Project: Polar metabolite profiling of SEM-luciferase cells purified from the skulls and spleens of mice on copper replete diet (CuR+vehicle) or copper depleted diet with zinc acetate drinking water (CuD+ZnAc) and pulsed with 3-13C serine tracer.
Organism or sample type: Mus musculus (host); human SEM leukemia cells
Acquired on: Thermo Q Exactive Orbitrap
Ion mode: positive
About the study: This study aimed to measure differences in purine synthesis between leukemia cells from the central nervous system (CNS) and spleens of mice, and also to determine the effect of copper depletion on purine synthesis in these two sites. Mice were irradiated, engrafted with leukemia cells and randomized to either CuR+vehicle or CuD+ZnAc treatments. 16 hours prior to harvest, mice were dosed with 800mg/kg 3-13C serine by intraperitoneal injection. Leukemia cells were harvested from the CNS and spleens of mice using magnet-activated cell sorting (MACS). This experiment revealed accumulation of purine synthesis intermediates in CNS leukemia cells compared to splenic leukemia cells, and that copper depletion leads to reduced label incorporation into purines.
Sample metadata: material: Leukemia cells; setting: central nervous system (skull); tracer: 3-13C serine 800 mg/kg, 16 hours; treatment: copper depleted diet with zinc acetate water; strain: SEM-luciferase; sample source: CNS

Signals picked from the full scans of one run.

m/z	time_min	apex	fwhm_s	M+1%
560.293	2.07	6.2e6	15	30
604.319	2.07	5.5e6	15	31
648.345	2.07	4.1e6	16	35
652.377	2.07	3.8e6	16	36
112.086	2.07	2.7e6	5	-
266.165	2.07	1.7e6	11	-
648.224	2.11	3.2e6	13	40
98.071	2.11	2.5e6	7	-
85.076	2.11	2.2e6	7	-
372.292	2.11	1.4e6	16	27
74.096	2.13	1.2e7	8	-
124.086	2.13	1.0e7	7	7
477.280	2.13	2.7e6	15	21
229.194	2.13	2.4e6	22	-
251.179	2.13	1.9e6	16	-
230.170	2.13	1.6e6	11	-
516.268	2.15	4.6e6	15	27
212.162	2.15	2.6e6	14	12
388.234	2.17	1.2e7	10	17
432.255	2.17	1.1e7	13	22
472.246	2.17	3.7e6	13	21
253.094	2.17	2.8e6	9	13
273.246	2.17	2.6e6	24	-
238.095	2.17	2.3e6	14	18
214.178	2.17	1.9e6	41	-
216.192	2.17	1.4e6	13	-
428.223	2.19	2.2e6	9	22
327.187	2.21	1.9e6	9	-
222.028	2.21	1.7e6	8	-
344.211	2.23	1.0e7	8	16
74.096	2.23	1.0e7	11	-
847.223	2.23	2.6e6	7	46
288.207	2.25	1.1e7	8	16
300.190	2.25	6.2e6	9	13
283.165	2.25	4.3e6	8	12
224.080	2.25	3.6e6	16	16
239.144	2.30	8.2e6	13	10
73.076	2.30	3.1e6	9	-
239.061	2.30	2.5e6	9	-
284.197	2.30	1.9e6	10	-
256.169	2.30	1.7e6	14	-
98.071	2.30	1.5e6	11	-
192.159	2.36	9.0e6	15	10
196.096	2.36	1.5e6	11	-
85.076	2.36	1.4e6	8	-
252.072	2.38	1.5e6	15	16
240.176	2.40	1.4e6	14	-
74.096	2.42	9.0e6	38	-
195.122	2.42	7.8e6	14	7
268.952	2.42	3.7e6	30	-
112.086	2.42	2.8e6	7	-
114.091	2.44	2.7e6	15	-
124.086	2.46	7.6e6	5	-
167.081	2.48	2.9e6	11	10
260.178	2.49	5.9e6	15	13
416.998	2.53	1.6e6	20	20
151.096	2.57	2.4e6	11	-
138.091	2.57	1.7e6	13	-
130.086	2.59	2.3e6	11	-
73.076	2.61	3.9e6	5	-
98.071	2.61	1.8e6	6	-
101.070	2.61	1.5e6	5	-
97.076	2.61	1.5e6	6	-
246.164	2.69	5.5e6	16	12
112.086	2.69	1.9e6	5	-
221.107	2.72	1.4e6	26	15
472.886	2.76	2.1e6	14	-
473.980	2.80	5.2e6	25	-
204.121	2.80	2.8e6	21	11
124.086	2.84	1.7e7	6	7
123.055	2.84	1.1e7	9	6
878.849	2.86	4.2e6	13	35
73.076	2.86	2.6e6	5	-
440.917	2.86	1.6e6	26	-
98.071	2.88	2.6e6	8	-
85.076	2.88	2.4e6	3	-
874.896	2.88	2.1e6	16	84
83.060	2.88	2.0e6	202	-
466.878	2.92	4.4e6	16	17
873.893	2.94	5.4e6	16	-
445.952	2.95	2.0e8	39	16
450.907	2.95	3.6e7	15	17
477.920	2.95	1.2e7	25	17
846.876	2.95	4.8e6	13	34
410.918	2.95	3.7e6	36	15
482.876	2.95	3.5e6	17	17
836.885	2.95	1.8e6	9	36
232.150	2.97	2.0e8	14	12
130.158	2.97	8.2e6	73	-
73.076	2.97	4.2e6	6	-
112.086	2.97	4.0e6	5	-
97.076	2.97	1.9e6	8	-
101.070	2.97	1.8e6	6	-
122.071	2.97	1.6e6	7	-
337.017	2.97	1.6e6	6	-
140.081	2.97	1.5e6	8	-
202.179	2.97	1.4e6	17	-
225.066	2.99	4.1e6	7	-
241.059	2.99	1.7e6	10	-
137.082	2.99	1.7e6	8	-
419.942	3.01	1.5e6	64	-
124.086	3.05	1.1e7	5	-
130.158	3.05	7.2e6	6	-
185.091	3.07	5.4e6	15	-
841.920	3.11	1.7e6	36	43
647.424	3.13	2.0e7	88	47
418.938	3.18	8.7e6	68	-
257.070	3.20	2.5e6	39	15
74.096	3.24	4.1e6	10	-
255.037	3.26	4.4e6	5	-
73.076	3.26	2.0e6	10	-
113.070	3.26	1.5e6	14	-
220.115	3.45	2.6e7	50	10
218.135	3.45	1.1e7	17	11
130.158	3.45	8.3e6	24	-
124.086	3.45	6.5e6	5	-
74.096	3.45	4.2e6	9	-
180.086	3.45	1.7e6	25	8
255.037	3.55	4.8e6	7	-
241.150	3.55	1.9e6	23	15
150.112	3.57	2.5e6	26	-
129.104	3.60	4.1e6	7	-
74.096	3.62	4.1e6	10	-
136.061	3.64	3.4e6	9	-
136.061	3.70	3.4e6	8	12
103.054	3.74	1.6e6	10	-
172.106	3.76	2.0e6	26	-
166.085	3.78	9.8e7	28	10
120.080	3.78	6.6e7	28	8
176.113	3.78	1.9e7	28	-
114.066	3.80	9.1e6	11	5
130.158	3.80	8.9e6	20	-
290.049	3.80	2.3e6	23	16
103.054	3.80	1.7e6	16	9
129.104	3.81	8.6e6	18	-
117.084	3.81	6.6e6	8	4
118.065	3.81	1.8e6	29	10
74.096	3.83	3.6e6	15	-
289.045	3.87	1.9e7	23	-
175.109	3.87	1.8e6	28	-
74.096	4.01	3.2e6	10	-
130.158	4.12	1.0e7	22	-
86.096	4.12	6.3e6	7	-
124.086	4.16	2.4e6	5	-
137.045	4.20	4.0e6	13	10
86.096	4.22	1.1e7	6	-
338.327	4.22	7.5e6	85	-
413.983	4.25	1.6e8	78	16
809.946	4.25	2.9e7	60	34
130.158	4.25	1.1e7	6	-
378.949	4.25	2.6e6	73	16
339.329	4.29	1.9e6	84	-
204.121	4.31	9.9e7	28	10
130.158	4.45	1.2e7	6	-
144.981	4.45	2.7e6	40	-
255.037	4.48	2.8e6	6	-
132.101	4.50	5.6e7	41	7
86.096	4.50	1.4e7	10	6
301.037	4.50	6.3e6	14	11
74.096	4.50	3.5e6	27	-
76.075	4.50	1.6e6	18	-
148.060	4.50	1.6e6	55	-
118.081	4.52	2.1e6	8	-
337.017	4.52	2.0e6	21	16
814.902	4.56	1.2e7	36	35
124.086	4.58	5.2e6	5	-
139.118	4.64	1.7e7	39	-
92.110	4.64	3.5e6	36	-
118.052	4.64	1.9e6	10	-
118.086	4.69	8.5e8	18	6
263.068	4.69	3.0e6	26	-
119.083	4.71	3.4e6	19	8
140.068	4.71	1.5e6	18	-
118.089	4.73	5.5e6	21	-
118.120	4.73	1.8e6	15	-
118.081	4.77	6.3e6	17	-
235.161	4.77	4.5e6	16	12
133.031	4.79	1.4e7	6	-
176.138	4.79	6.8e6	14	8
124.086	4.79	5.4e6	7	-
104.052	4.79	3.3e6	6	-
450.907	4.81	1.4e6	38	18
118.082	4.83	4.7e6	14	-
118.051	4.83	1.6e6	10	-
74.096	4.85	3.1e6	13	-
102.054	4.85	2.9e6	8	-
101.070	4.85	2.7e6	5	-
97.076	4.85	2.4e6	6	-
73.076	4.85	2.4e6	6	-
83.060	4.85	1.8e6	40	-
112.086	4.85	1.5e6	6	-
120.065	4.92	6.9e6	10	-
102.054	4.92	4.1e6	5	-
138.048	4.92	3.3e6	9	-
150.058	4.94	1.3e8	23	0
205.095	4.94	2.8e7	22	12
130.158	4.94	1.1e7	8	-
104.052	4.94	7.5e6	21	-
88.075	4.94	1.9e6	16	-
216.131	4.94	1.7e6	18	-
